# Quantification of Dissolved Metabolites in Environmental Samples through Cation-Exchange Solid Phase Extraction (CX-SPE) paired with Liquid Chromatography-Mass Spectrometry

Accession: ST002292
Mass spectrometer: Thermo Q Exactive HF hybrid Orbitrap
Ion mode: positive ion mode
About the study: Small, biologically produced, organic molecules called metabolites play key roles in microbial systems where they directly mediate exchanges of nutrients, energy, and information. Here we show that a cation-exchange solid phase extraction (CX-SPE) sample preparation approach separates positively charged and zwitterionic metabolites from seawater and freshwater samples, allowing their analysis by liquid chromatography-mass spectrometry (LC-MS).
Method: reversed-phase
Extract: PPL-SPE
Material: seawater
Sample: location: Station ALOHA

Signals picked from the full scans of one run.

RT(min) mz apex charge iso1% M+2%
0.91 270.145 1.4e5 - - -
0.91 309.145 1.4e5 - - -
0.91 338.145 1.4e5 - - -
0.91 290.135 1.4e5 - - -
0.91 294.119 1.4e5 - - -
0.91 248.149 1.3e5 - - -
0.91 157.097 1.2e5 - - -
0.91 261.108 1.2e5 - - -
0.91 363.140 1.2e5 - - -
0.91 352.161 1.1e5 - - -
0.91 244.093 1.1e5 - - -
0.91 96.045 4.8e5 - - -
0.91 208.097 4.6e5 - - -
0.91 181.134 4.1e5 - - -
0.91 212.128 4.0e5 - - -
0.91 225.087 4.0e5 - - -
0.91 265.095 3.9e5 - - -
0.91 194.118 3.7e5 - - -
0.91 241.118 3.4e5 - - -
0.91 146.081 3.4e5 - - -
0.91 218.102 3.4e5 - - -
0.91 227.103 3.3e5 - - -
0.91 217.104 3.3e5 - - -
0.91 257.113 3.3e5 - - -
0.91 176.092 3.2e5 - - -
0.91 243.134 3.2e5 - - -
0.91 299.124 3.2e5 - - -
0.91 182.118 3.1e5 - - -
0.91 269.113 3.0e5 - - -
0.91 259.129 3.0e5 - - -
0.91 327.119 2.9e5 - - -
0.91 199.094 2.9e5 - - -
0.91 338.181 2.9e5 - - -
0.91 217.118 2.8e5 - - -
0.91 181.107 2.8e5 - - -
0.91 197.092 2.8e5 - - -
0.91 227.139 2.6e5 - - -
0.91 305.135 2.5e5 - - -
0.91 287.124 2.5e5 - - -
0.91 242.139 2.5e5 - - -
